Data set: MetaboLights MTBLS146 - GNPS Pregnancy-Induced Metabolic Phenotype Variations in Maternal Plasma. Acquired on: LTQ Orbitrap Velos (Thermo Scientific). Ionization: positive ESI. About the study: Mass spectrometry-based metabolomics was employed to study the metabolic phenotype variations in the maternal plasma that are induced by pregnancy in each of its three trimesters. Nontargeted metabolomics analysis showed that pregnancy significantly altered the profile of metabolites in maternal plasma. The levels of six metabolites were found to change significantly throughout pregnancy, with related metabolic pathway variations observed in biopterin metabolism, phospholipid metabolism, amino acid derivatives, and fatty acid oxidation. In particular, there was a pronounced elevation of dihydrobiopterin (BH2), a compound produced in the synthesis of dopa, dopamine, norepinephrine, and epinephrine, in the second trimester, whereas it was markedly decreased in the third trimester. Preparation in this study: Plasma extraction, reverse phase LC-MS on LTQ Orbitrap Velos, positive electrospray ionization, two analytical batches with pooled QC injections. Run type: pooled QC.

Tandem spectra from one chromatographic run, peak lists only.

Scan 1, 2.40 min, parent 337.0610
203.131=100% / 247.157=96% / 204.080=72% / 217.138=68% / 279.171=64% / 175.139=22% / 233.113=21% / 291.155=16% / 221.142=14% / 293.179=14% /
132.072=7% / 275.167=7% / 138.122=7% / 178.122=4% / 146.078=4% / 319.173=4% / 235.155=3% / 277.098=3% / 279.801=3% / 213.096=3% /
160.107=3% / 189.112=2% / 205.052=2% / 231.142=2% / 278.187=2% / 229.179=2% / 261.163=2% / 190.032=1% / 191.161=1% / 187.114=1% /
174.078=1%

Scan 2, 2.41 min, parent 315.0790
257.150=100% / 182.035=56% / 239.110=17% / 271.177=8% / 253.135=7% / 256.149=7% / 137.157=6% / 138.071=5% / 211.092=4% / 154.027=4% /
258.133=4% / 225.203=4% / 195.060=3% / 156.045=3% / 183.071=3% / 181.148=3% / 255.080=3% / 136.027=2% / 163.078=2% / 207.005=2% /
213.162=1% / 297.073=1% / 168.060=1%

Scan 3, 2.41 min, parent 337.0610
203.103=100% / 247.125=94% / 204.044=71% / 217.076=65% / 279.129=64% / 175.118=22% / 233.080=21% / 291.148=15% / 293.171=14% / 221.089=11% /
132.053=8% / 138.112=7% / 275.091=6% / 146.064=4% / 178.055=4% / 235.127=4% / 319.163=3% / 277.092=3% / 160.087=3% / 278.117=2% /
213.098=2% / 261.105=2% / 248.155=2% / 189.179=2% / 205.112=2% / 190.147=2% / 280.030=1% / 249.171=1% / 217.940=1% / 231.103=1% /
229.122=1%

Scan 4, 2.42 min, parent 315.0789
257.150=100% / 182.034=52% / 239.100=14% / 256.111=8% / 258.138=6% / 137.079=6% / 271.136=6% / 253.112=6% / 138.056=5% / 211.180=4% /
154.007=4% / 181.151=3% / 156.036=3% / 195.043=3% / 255.129=3% / 136.056=3% / 183.057=3% / 225.136=2% / 168.025=2% / 207.114=2% /
213.159=1% / 163.121=1%

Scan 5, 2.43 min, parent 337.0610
203.107=100% / 247.119=91% / 204.045=70% / 217.096=63% / 279.147=61% / 175.083=22% / 291.136=16% / 293.151=16% / 233.078=15% / 221.076=12% /
275.134=8% / 132.044=7% / 138.099=6% / 146.047=4% / 178.045=4% / 319.049=4% / 160.107=4% / 235.121=3% / 277.110=3% / 261.112=2% /
213.075=2% / 278.117=2% / 189.079=2% / 205.092=2% / 248.127=2% / 190.034=2% / 280.202=2% / 229.193=2% / 249.162=2% / 231.194=1% /
174.165=1%

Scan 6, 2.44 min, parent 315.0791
257.114=100% / 182.015=59% / 239.087=17% / 271.123=8% / 137.120=8% / 253.112=7% / 256.130=7% / 211.049=6% / 138.118=6% / 258.072=5% /
153.982=4% / 195.028=3% / 136.092=3% / 156.061=3% / 225.088=3% / 181.105=2% / 183.007=2% / 255.185=2% / 213.085=2% / 163.150=2% /
297.217=1% / 168.043=1% / 207.082=1%

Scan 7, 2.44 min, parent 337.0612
203.120=100% / 247.155=97% / 204.055=70% / 217.118=65% / 279.150=65% / 175.096=25% / 233.099=20% / 291.141=17% / 293.151=15% / 221.109=12% /
275.189=9% / 132.094=7% / 138.131=6% / 146.077=4% / 277.162=4% / 178.048=4% / 319.191=4% / 160.149=3% / 235.133=3% / 205.049=3% /
213.161=3% / 248.034=3% / 278.161=2% / 189.125=2% / 261.144=2% / 190.064=2% / 231.104=1% / 229.208=1% / 249.105=1%

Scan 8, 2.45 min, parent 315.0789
257.160=100% / 182.071=58% / 239.126=18% / 256.152=8% / 253.137=7% / 271.162=6% / 258.135=6% / 138.099=5% / 211.102=5% / 154.059=4% /
183.059=3% / 136.152=3% / 195.083=3% / 156.065=2% / 225.156=2% / 255.200=2% / 163.070=2% / 181.120=2% / 207.180=1% / 168.161=1% /
213.182=1% / 297.166=1%

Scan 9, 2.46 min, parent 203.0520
184.983=100% / 142.997=66% / 160.056=40% / 175.149=31% / 158.170=29% / 116.158=29% / 172.163=29% / 186.102=28% / 159.144=27% / 173.077=24% /
156.992=24% / 133.052=23% / 160.997=22% / 118.160=20% / 171.199=18% / 135.050=16% / 105.082=13% / 131.015=11% / 188.086=11% / 94.997=11% /
99.131=9% / 150.055=8% / 147.060=8% / 145.075=8% / 145.975=7% / 126.142=7% / 116.929=7% / 124.087=5% / 114.096=5% / 165.196=5% /
162.173=4% / 119.116=4% / 130.157=4% / 125.092=4% / 104.084=3% / 139.019=3%

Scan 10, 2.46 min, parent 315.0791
257.135=100% / 182.049=57% / 239.095=16% / 256.154=7% / 253.125=7% / 271.167=7% / 137.114=6% / 258.130=5% / 138.069=5% / 211.074=5% /
225.159=4% / 154.027=3% / 195.090=3% / 156.044=3% / 255.109=2% / 136.063=2% / 183.172=2% / 297.121=2% / 181.127=2% / 213.142=2% /
163.192=2% / 207.062=1% / 240.131=1% / 168.149=1%

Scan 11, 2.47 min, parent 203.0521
185.082=100% / 160.135=55% / 129.064=53% / 175.093=52% / 143.062=51% / 158.138=48% / 186.025=33% / 157.055=32% / 159.054=31% / 88.031=29% /
172.201=28% / 116.139=21% / 171.127=20% / 125.156=16% / 118.066=15% / 147.106=15% / 161.160=13% / 173.058=10% / 135.065=9% / 188.103=8% /
121.049=7% / 131.141=6% / 130.154=6% / 145.163=6% / 146.122=5% / 150.074=5% / 111.021=5% / 90.033=5% / 117.035=4% / 113.039=4% /
174.085=4% / 183.137=4% / 79.093=3% / 72.090=3% / 70.095=3% / 138.833=3%

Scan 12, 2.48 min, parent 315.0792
257.128=100% / 182.038=56% / 239.082=17% / 271.191=8% / 253.141=8% / 137.144=7% / 256.135=6% / 211.085=6% / 138.076=5% / 154.030=4% /
195.120=4% / 136.044=3% / 225.103=3% / 156.030=3% / 258.124=3% / 181.112=3% / 255.121=2% / 207.044=2% / 182.974=2% / 163.065=2% /
213.138=1% / 297.227=1%
